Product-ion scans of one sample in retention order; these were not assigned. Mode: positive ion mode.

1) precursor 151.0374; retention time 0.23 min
105.0044, 100; 123.0160, 72; 86.9943, 54; 118.0372, 48; 128.0214, 43
100.0259, 42; 146.0310, 30; 82.0159, 18; 110.0113, 14; 96.9892, 10
124.0173, 10; 88.9922, 9; 120.0363, 6; 111.0097, 6; 107.0025, 4
90.9046, 4; 135.0525, 4; 115.9981, 4; 129.0283, 4; 133.0353, 3
83.0191, 3; 106.0093, 3

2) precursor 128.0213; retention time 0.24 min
123.0169, 100; 86.9947, 82; 105.0046, 71; 118.0373, 37; 84.0841, 31
109.0788, 13; 82.0654, 12; 101.0286, 9; 123.0404, 9; 82.0147, 8
98.0767, 8; 87.9965, 8; 96.9875, 8; 106.0030, 7; 123.0931, 6
124.0156, 6; 102.0221, 4

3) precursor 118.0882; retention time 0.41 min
118.0883, 100; 100.1139, 12; 93.0726, 5; 101.0452, 4; 91.0480, 4
92.0254, 4

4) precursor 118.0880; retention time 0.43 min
118.0880, 100; 103.0564, 29; 100.1164, 27; 77.0418, 4; 105.0474, 4
93.0709, 3

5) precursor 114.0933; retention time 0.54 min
96.0811, 100; 114.0897, 94; 90.9453, 58; 96.0079, 51; 79.0592, 43
80.0597, 38

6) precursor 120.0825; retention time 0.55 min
103.0556, 100; 120.0822, 60; 91.0576, 41; 105.0467, 20; 93.0755, 10
118.0661, 8; 77.0409, 6; 92.0271, 5; 95.0541, 4; 106.0490, 4

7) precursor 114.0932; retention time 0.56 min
114.0935, 100; 90.9482, 17; 94.9900, 16; 96.0123, 16; 79.0594, 12
95.0119, 11; 98.9847, 10

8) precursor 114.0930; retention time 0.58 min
114.0916, 100; 90.9518, 26; 79.0548, 21; 95.0241, 19

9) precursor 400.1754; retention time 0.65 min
137.0468, 100; 132.0782, 18; 90.0565, 11; 138.0481, 6

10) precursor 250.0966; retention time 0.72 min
136.0627, 100; 137.0468, 22; 86.0343, 14; 120.0836, 9; 119.0389, 7
190.9757, 7; 116.0639, 7; 135.0553, 6; 162.0849, 6; 216.9007, 6
111.0430, 6; 129.9697, 6; 126.1017, 6; 186.0862, 6; 225.8896, 6
107.9749, 6; 85.0300, 5; 174.9865, 5; 94.0415, 5; 138.0560, 4
148.0620, 4

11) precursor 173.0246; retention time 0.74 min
98.9873, 100; 131.0104, 19; 118.9239, 17; 84.0476, 17; 95.0883, 15
112.9869, 15; 112.9994, 15; 111.9842, 11; 92.9011, 7

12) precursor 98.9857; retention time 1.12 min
98.9862, 100; 80.9751, 12

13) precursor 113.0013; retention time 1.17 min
113.0028, 100; 98.9841, 14; 94.9927, 12; 91.0594, 6; 88.9530, 5

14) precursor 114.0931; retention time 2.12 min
114.0930, 100; 97.0664, 8; 79.0603, 5; 91.0610, 5; 108.9584, 4
96.0843, 4

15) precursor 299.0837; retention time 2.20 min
136.0623, 100; 119.0355, 16; 84.0821, 13; 137.0619, 9; 137.0460, 9
110.0717, 8; 97.0296, 7; 103.0566, 6; 129.1017, 6; 94.0428, 5
75.0290, 5; 202.1081, 4; 84.0451, 4; 127.0951, 3; 81.0461, 3
111.0754, 3

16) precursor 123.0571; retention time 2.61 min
123.0565, 100; 80.0532, 85; 96.0473, 45; 80.6250, 5

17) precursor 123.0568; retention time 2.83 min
123.0568, 100; 80.0517, 42; 96.0462, 24; 106.0314, 2

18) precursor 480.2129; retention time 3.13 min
465.1896, 100; 480.2124, 83; 391.1484, 82; 346.1543, 76; 304.1123, 75
392.1611, 72; 406.1719, 69; 345.1447, 67; 450.1697, 67; 347.1659, 64
317.1153, 63; 332.1368, 61; 284.1178, 55; 297.1247, 54; 318.1197, 49
239.1222, 48; 225.1007, 48; 404.1612, 48; 211.0869, 47; 344.1407, 46
389.1477, 46; 405.1696, 37; 213.1012, 35; 390.1487, 33; 333.1420, 32
330.1219, 32; 283.1132, 30; 362.1536, 30; 348.1389, 29; 237.1130, 29
464.1804, 29; 343.1494, 26; 271.1083, 26; 197.1055, 24; 331.1411, 24
316.1012, 23

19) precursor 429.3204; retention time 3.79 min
136.0589, 100; 121.0260, 72; 133.0665, 69; 171.9194, 66; 144.0728, 64
136.9797, 60; 204.8831, 60; 322.1245, 60; 164.9967, 57; 174.0076, 57
187.0768, 55; 371.1798, 55; 336.8390, 53; 122.9926, 52; 211.0567, 52
255.9829, 52; 86.0972, 48; 318.8788, 48; 142.9815, 47; 144.9963, 47
167.9963, 47; 242.1600, 47; 400.4661, 47; 409.1398, 41; 124.9898, 40
131.0035, 40; 157.0632, 40; 163.0044, 38; 228.8972, 38; 412.7697, 38
414.4325, 38; 178.8940, 34; 248.0235, 34; 313.0068, 29; 98.9823, 28
404.3606, 26

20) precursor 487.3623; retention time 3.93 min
487.3636, 100; 305.1630, 11; 84.0745, 7; 183.0825, 7; 267.0953, 7
140.9830, 6; 188.0965, 6; 98.9824, 6; 145.0127, 6; 195.0761, 5
431.2776, 5; 112.0766, 5; 227.0611, 5; 281.9162, 5; 286.7944, 5
363.0945, 5; 129.1044, 5; 185.0788, 5; 315.2820, 5; 223.1078, 5
161.0580, 4; 235.9420, 4; 117.0690, 4; 195.0130, 4; 188.9563, 4
125.0018, 4; 280.9500, 3; 484.8226, 3; 173.9267, 3; 312.2532, 3
352.8996, 3; 371.2533, 2; 483.0844, 2

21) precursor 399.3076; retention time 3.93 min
399.3115, 100; 86.1006, 14; 79.0557, 13; 97.1043, 13; 185.9519, 12
204.1807, 12; 275.9936, 12; 91.0544, 10; 254.1392, 10; 305.0336, 10
115.9642, 9; 230.0323, 9; 204.9935, 9; 79.0224, 8; 129.0757, 8
165.0061, 8; 234.8276, 8; 372.1729, 8; 156.9986, 8; 206.9814, 8
189.0083, 7; 389.1792, 7; 133.9749, 6; 291.8511, 6; 174.0927, 4

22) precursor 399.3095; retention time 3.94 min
399.3110, 100; 199.0714, 12; 93.9523, 12; 148.9735, 11; 123.0581, 10
286.1530, 9; 142.9819, 9; 271.1685, 9; 219.0412, 9; 234.0522, 9
258.2167, 9; 173.0380, 8; 151.1160, 8; 235.9481, 8; 381.3412, 8
337.1598, 7; 131.0000, 7; 172.9066, 7; 283.2657, 7; 132.9974, 6
147.1197, 6; 185.1322, 6; 393.9882, 5; 361.7300, 5; 154.9618, 4
361.1929, 3

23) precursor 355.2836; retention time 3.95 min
355.2831, 100; 231.1338, 16; 237.2931, 15; 147.0099, 13; 187.0044, 13
237.1102, 13; 110.0732, 12; 157.0007, 12; 81.0718, 11; 130.9850, 11
250.1236, 10; 335.3333, 10; 91.0566, 9; 195.1183, 9; 205.0280, 9
133.9330, 8; 141.0728, 8; 148.9915, 8; 123.0297, 7; 258.2362, 7
148.0878, 7; 326.2195, 6; 273.9073, 4

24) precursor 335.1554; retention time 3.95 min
155.0016, 100; 140.9870, 72; 153.9950, 59; 116.9865, 57; 130.9993, 35
102.9700, 33; 333.2332, 21; 159.0108, 20; 203.0240, 20; 143.0004, 19
150.9834, 19; 128.9864, 19; 173.0121, 18; 92.9525, 18; 146.9966, 17
148.9959, 17; 157.9885, 16; 164.9642, 16; 201.0270, 16; 164.9935, 15
79.0571, 15; 161.0113, 14; 172.0011, 13; 189.0066, 13; 178.0206, 13
169.0100, 12; 176.9863, 12; 209.0121, 12; 167.0157, 12; 170.9965, 12
195.0047, 12; 133.9915, 12; 141.9927, 12; 84.0449, 12; 158.0143, 12
201.0062, 12

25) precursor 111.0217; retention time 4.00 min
106.0163, 100; 97.0105, 82; 98.0159, 19; 102.9591, 10; 99.9462, 10
94.0652, 9

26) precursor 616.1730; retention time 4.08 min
498.1475, 100; 557.1616, 59; 616.1744, 56; 497.1405, 38; 499.1489, 23
558.1641, 20; 483.1251, 17; 496.1537, 6; 500.1540, 6; 484.1217, 5
468.1042, 3; 614.1815, 3

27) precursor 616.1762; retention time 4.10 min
498.1484, 100; 557.1627, 85; 616.1758, 70; 497.1428, 45; 499.1511, 33
558.1642, 29; 483.1262, 14; 496.1531, 9; 500.1540, 8; 555.1717, 8
484.1331, 7; 614.1884, 5; 559.1722, 5; 482.1134, 4; 469.1118, 3
485.1306, 3

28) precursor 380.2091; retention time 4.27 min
131.0012, 100; 174.9916, 71; 189.0087, 60; 149.0138, 50; 143.0025, 48
191.0012, 38; 155.0002, 32; 116.9871, 31; 203.0203, 31; 140.9852, 28
153.0267, 27; 185.0138, 25; 134.9953, 25; 161.0111, 24; 146.9963, 23
132.9960, 21; 183.0331, 21; 156.9962, 19; 187.0053, 17; 181.0491, 17
142.9779, 17; 167.0014, 16; 195.0680, 16; 144.9995, 16; 118.9848, 16
151.0061, 15; 209.0866, 15; 145.0167, 15; 253.0787, 14; 207.0671, 12
152.9655, 12; 150.9781, 11; 167.0414, 11; 169.0180, 11; 205.0144, 10
228.9015, 10

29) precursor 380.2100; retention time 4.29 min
131.0018, 100; 140.9854, 82; 116.9840, 77; 143.0017, 71; 190.9978, 58
189.0061, 56; 161.0121, 52; 185.0115, 47; 149.0131, 44; 184.9857, 42
154.9978, 41; 157.0172, 41; 339.1852, 37; 198.9996, 35; 167.0026, 35
151.0059, 33; 223.0858, 33; 132.9959, 32; 146.9960, 31; 128.9871, 30
195.0662, 30; 159.0154, 26; 174.9934, 25; 199.0265, 25; 181.0171, 24
118.9821, 22; 132.9763, 21; 171.0174, 21; 153.0284, 20; 155.0488, 20
156.0089, 20; 169.0324, 20; 203.0226, 20; 227.0898, 18; 253.0673, 18
134.9687, 18

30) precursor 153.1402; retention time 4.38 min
153.1420, 100; 81.0452, 15; 109.0812, 12; 126.0677, 11; 96.0787, 10
132.8862, 9; 111.0793, 8; 92.9508, 6

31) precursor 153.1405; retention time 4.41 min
153.1411, 100; 92.9081, 13; 98.0841, 13; 110.0355, 13; 109.0416, 12
135.0945, 12; 107.0610, 11; 110.9617, 9; 137.0406, 9; 96.0827, 8
125.1109, 7; 134.0568, 5

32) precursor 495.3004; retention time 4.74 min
495.3040, 100; 184.0733, 12; 173.9758, 9; 476.4131, 9; 105.0724, 9
342.7993, 8; 366.1486, 8; 260.1713, 8; 81.0644, 7; 86.0891, 7
98.9839, 7; 131.0000, 7; 324.0938, 7; 168.1533, 7; 218.9027, 7
389.8176, 7; 185.0729, 6; 217.0559, 6; 291.1311, 6; 125.0007, 6
161.0117, 6; 167.0578, 6; 174.9894, 5; 190.0091, 5; 258.9149, 5
270.2946, 5; 310.2216, 5; 85.0665, 4; 207.0136, 4; 415.3156, 4
91.0570, 4; 267.1296, 3

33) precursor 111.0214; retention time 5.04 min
97.0109, 100; 106.0165, 78; 88.0074, 47; 98.0080, 32; 97.0787, 14
75.8858, 11; 101.9480, 9; 105.9939, 8; 84.0460, 7; 99.9481, 4

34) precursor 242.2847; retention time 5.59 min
129.0467, 100; 111.0417, 38; 85.1077, 38; 162.1139, 37; 108.0899, 33
75.0607, 32; 97.0294, 30; 226.1532, 30; 119.0633, 28; 131.0257, 27
113.0182, 25; 223.1623, 25; 171.0937, 24; 145.0417, 23; 79.0229, 22
111.9674, 22; 147.0458, 22; 166.0550, 22; 197.0144, 22; 173.1143, 22
189.8764, 22; 225.1401, 22; 133.0217, 20; 149.0689, 20; 201.1272, 18
204.1506, 15; 91.0559, 12

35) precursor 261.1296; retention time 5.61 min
261.1308, 100; 106.0664, 15; 107.0577, 14; 119.0489, 14; 133.0663, 13
259.2035, 12; 79.0451, 8; 246.9036, 7; 124.0833, 6; 219.1475, 6

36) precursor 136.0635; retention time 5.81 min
136.0642, 100; 119.0357, 78; 94.0724, 30; 109.0516, 30; 94.0393, 25
110.0402, 16; 110.0616, 15; 112.9576, 14; 96.0703, 11; 108.0611, 11
94.9439, 11; 109.0774, 10; 123.0852, 10; 92.0251, 9; 94.9016, 9
97.0745, 4

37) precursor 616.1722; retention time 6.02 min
498.1495, 100; 557.1603, 61; 616.1769, 53; 558.1663, 36; 497.1416, 33
499.1548, 28; 483.1274, 16; 500.1417, 8; 484.1320, 6; 559.1754, 5
614.1799, 5; 496.1477, 5; 482.1322, 5; 139.0749, 4; 530.1581, 4
469.1177, 4; 123.1243, 4; 556.8653, 4; 107.0853, 4; 495.1587, 4
226.0472, 4; 498.0834, 3; 551.1780, 3; 497.8617, 3; 86.0940, 3
576.3651, 3

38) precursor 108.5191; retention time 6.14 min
97.0104, 100; 106.0153, 52; 84.0035, 26; 78.9994, 22; 107.0109, 17
92.9471, 6

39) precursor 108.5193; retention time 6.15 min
97.0111, 100; 106.0170, 87; 84.0051, 19; 96.9903, 17; 107.0137, 17
98.0100, 14; 104.9556, 14; 93.9549, 11; 96.0529, 11; 88.0060, 11
74.9398, 7; 89.9624, 5

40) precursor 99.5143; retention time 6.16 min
88.0060, 100; 97.0129, 85; 74.9377, 61; 76.9960, 34; 98.0068, 27

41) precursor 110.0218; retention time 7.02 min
96.0111, 100; 87.0061, 90; 105.0155, 16; 97.0115, 12; 99.9492, 10
95.0151, 7; 110.0249, 4; 95.9879, 4; 77.0013, 3; 106.9672, 3
84.0029, 3; 78.0016, 3

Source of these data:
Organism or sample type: Mus musculus
Instrument: maXis
Health: uninfected control
Material: heart tissue
Study: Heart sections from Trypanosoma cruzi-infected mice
